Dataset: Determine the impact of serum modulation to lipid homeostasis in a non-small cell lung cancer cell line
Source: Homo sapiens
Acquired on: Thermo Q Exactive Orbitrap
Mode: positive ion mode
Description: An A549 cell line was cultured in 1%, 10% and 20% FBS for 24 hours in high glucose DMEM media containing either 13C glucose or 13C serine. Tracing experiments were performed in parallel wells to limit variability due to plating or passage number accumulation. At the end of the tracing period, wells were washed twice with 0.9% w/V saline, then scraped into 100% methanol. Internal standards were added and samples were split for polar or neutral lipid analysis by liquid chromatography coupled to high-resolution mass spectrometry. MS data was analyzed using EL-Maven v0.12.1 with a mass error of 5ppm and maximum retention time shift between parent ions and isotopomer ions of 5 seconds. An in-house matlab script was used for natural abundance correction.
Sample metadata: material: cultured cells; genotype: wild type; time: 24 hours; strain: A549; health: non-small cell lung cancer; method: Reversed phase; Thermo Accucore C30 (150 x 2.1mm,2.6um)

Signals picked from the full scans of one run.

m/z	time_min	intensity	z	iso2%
706.537	17.47	1.0e7	1	16
709.547	17.47	6.3e6	1	34
717.574	17.47	5.5e6	1	86
715.567	17.47	4.8e6	-	-
714.564	17.47	4.2e6	-	-
721.587	17.47	3.7e6	1	76
712.557	17.47	3.2e6	-	-
832.583	17.47	2.5e6	1	21
835.593	17.47	2.5e6	1	23
728.518	17.47	6.4e5	1	-
733.626	17.47	4.0e5	1	36
716.570	17.48	4.4e6	-	-
713.560	17.48	3.3e6	-	-
725.600	17.48	2.4e6	1	83
729.614	17.48	1.5e6	1	61
731.527	17.48	3.2e5	-	-
739.555	17.48	3.1e5	-	-
737.549	17.48	3.0e5	-	-
493.471	17.49	4.2e5	-	-
543.547	17.53	1.7e6	1	6
525.536	17.53	1.2e6	1	7
565.529	17.53	1.1e6	1	-
764.555	17.53	5.4e5	1	-
738.645	17.57	9.8e5	1	10
763.564	17.57	5.6e5	1	-
747.602	17.58	7.5e6	1	56
738.572	17.58	5.6e6	-	-
757.544	17.58	1.7e6	-	-
522.596	17.58	4.8e5	1	-
760.554	17.58	3.0e5	-	-
735.562	17.59	2.7e7	1	23
743.589	17.59	1.3e7	1	93
741.582	17.59	1.1e7	1	-
740.579	17.59	7.4e6	-	-
739.576	17.59	6.7e6	-	-
734.559	17.59	5.6e6	-	-
751.615	17.59	2.6e6	1	75
755.629	17.59	1.5e6	1	75
767.530	17.59	4.2e5	1	31
765.570	17.60	6.6e5	-	-
759.641	17.60	5.8e5	1	40
793.546	17.62	5.2e5	1	25
790.536	17.62	4.6e5	1	27
759.552	17.62	3.2e5	-	-
1072.304	17.63	2.1e6	1	94
729.589	17.65	6.3e5	1	-
761.578	17.66	2.6e7	1	20
782.567	17.66	1.8e7	1	16
785.577	17.66	1.1e7	1	19
793.604	17.66	4.0e6	1	101
791.598	17.66	2.9e6	-	-
797.617	17.66	2.6e6	1	41
792.601	17.66	2.4e6	-	-
789.591	17.66	1.6e6	-	-
791.305	17.66	6.0e5	1	-
807.557	17.66	5.8e5	-	-
796.260	17.66	4.1e5	-	-
777.631	17.66	4.1e5	1	63
774.278	17.66	3.8e5	1	-
790.594	17.67	2.2e6	-	-
804.549	17.67	1.1e6	1	-
825.640	17.67	3.0e5	-	-
725.521	17.69	1.3e6	1	18
819.620	17.69	8.2e5	1	107
722.511	17.70	3.0e6	1	13
823.633	17.70	5.8e5	1	-
817.613	17.70	5.7e5	-	-
744.491	17.71	3.6e5	1	-
756.539	17.71	3.4e5	-	-
811.593	17.72	1.0e7	1	20
830.565	17.72	7.7e5	1	-
833.573	17.72	4.9e5	1	-
808.583	17.73	1.3e7	1	18
766.573	17.73	8.4e5	-	-
767.577	17.73	7.0e5	-	-
818.617	17.73	4.5e5	-	-
816.610	17.73	4.2e5	-	-
693.515	17.73	3.1e5	1	-
732.553	17.74	3.6e7	1	-
754.534	17.74	2.2e6	1	-
748.525	17.74	6.6e5	1	18
769.584	17.74	5.7e5	-	-
822.630	17.74	4.8e5	-	-
690.505	17.74	4.5e5	1	17
751.536	17.75	3.5e5	1	21
892.296	17.76	4.4e5	1	64
758.568	17.78	2.2e7	1	17
773.617	17.78	2.7e6	1	46
834.599	17.78	1.4e6	-	-
355.069	17.78	8.4e5	-	-
781.553	17.78	7.4e5	-	-
765.591	17.79	2.2e6	-	-
716.521	17.79	1.1e6	1	-
792.587	17.79	3.0e5	-	-
611.184	17.79	2.1e7	-	-
613.181	17.79	5.0e6	1	7
769.604	17.79	4.5e6	1	91
767.597	17.79	3.3e6	-	-
768.601	17.79	3.1e6	-	-
764.587	17.79	2.5e6	-	-
766.594	17.79	2.3e6	-	-
719.531	17.79	9.2e5	1	15
577.125	17.79	5.7e5	1	-
740.521	17.80	2.2e6	1	16
751.558	17.80	3.4e5	1	101
415.126	17.80	3.2e5	-	-
749.551	17.80	3.1e5	1	-
638.214	17.80	3.0e5	1	36
743.531	17.81	1.2e6	1	19
727.572	17.81	9.8e5	-	-
610.183	17.82	3.5e7	-	-
772.614	17.82	1.8e6	-	-
780.550	17.82	1.3e6	-	-
713.617	17.82	6.8e5	1	84
783.559	17.82	5.8e5	-	-
711.610	17.82	5.3e5	1	-
904.589	17.82	4.2e5	1	34
709.603	17.82	3.7e5	1	-
612.181	17.83	1.5e7	-	-
705.589	17.83	1.0e7	1	11
907.599	17.83	4.3e5	1	42
776.627	17.83	3.8e5	-	-
719.637	17.84	3.1e5	1	84
766.537	17.85	5.3e6	1	15
717.630	17.85	4.4e5	-	-
784.584	17.86	8.5e6	-	-
769.547	17.86	3.0e6	1	19
788.518	17.86	5.8e5	1	17
791.528	17.86	3.9e5	1	22
787.594	17.87	8.1e6	1	-
908.236	17.88	5.8e5	1	68
790.572	17.91	6.3e5	1	-
668.617	17.93	5.4e5	1	-
717.590	18.00	6.8e5	1	-
847.643	18.00	3.5e5	1	-
816.589	18.00	3.0e5	1	-
720.553	18.01	2.8e6	1	14
742.538	18.01	1.3e6	1	18
745.548	18.01	1.1e6	-	-
731.590	18.01	5.8e5	1	84
726.573	18.01	3.7e5	-	-
723.563	18.02	1.5e6	1	22
660.307	18.02	5.6e5	1	-
677.334	18.02	5.2e5	1	-
729.583	18.02	4.8e5	-	-
728.580	18.02	4.5e5	-	-
837.609	18.03	1.4e6	1	64
730.587	18.03	4.6e5	-	-
735.602	18.03	3.7e5	-	-
845.636	18.03	3.4e5	-	-
789.600	18.04	1.7e6	-	-
751.585	18.04	1.2e6	1	-
690.542	18.04	1.0e6	-	-
757.559	18.04	5.9e5	-	-
863.625	18.04	5.3e5	1	93
261.087	18.04	4.6e5	-	-
755.552	18.04	3.4e5	1	-
849.650	18.04	3.1e5	-	-
748.527	18.04	7.6e6	1	13
751.537	18.04	4.1e6	1	14
792.610	18.04	6.0e5	-	-
791.608	18.04	5.8e5	-	-
770.508	18.05	6.3e5	1	17
369.351	18.05	5.3e5	1	-
757.605	18.06	2.0e6	1	84
809.588	18.06	1.4e6	-	-
756.602	18.06	1.3e6	-	-
795.620	18.06	1.1e6	1	99
753.591	18.06	9.0e5	-	-
799.634	18.06	6.8e5	1	54
768.548	18.06	6.6e5	-	-
860.615	18.06	3.5e5	-	-
746.569	18.07	1.3e7	1	14
749.579	18.07	9.5e6	1	-
755.598	18.07	1.6e6	-	-
790.604	18.07	8.3e5	-	-
793.613	18.07	7.8e5	-	-
794.617	18.07	7.6e5	-	-
691.545	18.07	4.5e5	-	-
283.069	18.07	3.0e5	-	-
774.542	18.08	1.6e6	1	19
754.595	18.08	1.0e6	-	-
761.617	18.08	1.0e6	1	43
777.552	18.08	9.5e5	1	20
771.559	18.08	4.3e5	-	-
751.599	18.09	3.9e6	1	5
810.600	18.09	3.0e6	-	-
813.610	18.09	2.2e6	1	35
1146.325	18.09	1.7e6	1	103
670.186	18.09	3.5e5	1	35
773.587	18.10	2.1e6	-	-
818.603	18.12	4.4e5	-	-
775.594	18.13	5.7e6	1	19
772.584	18.13	4.3e6	-	-
716.558	18.13	1.9e6	1	-
774.590	18.13	8.3e5	-	-
765.576	18.13	3.9e5	-	-
815.576	18.13	3.2e5	-	-
663.453	18.14	4.4e7	1	11
680.479	18.14	3.7e7	1	11
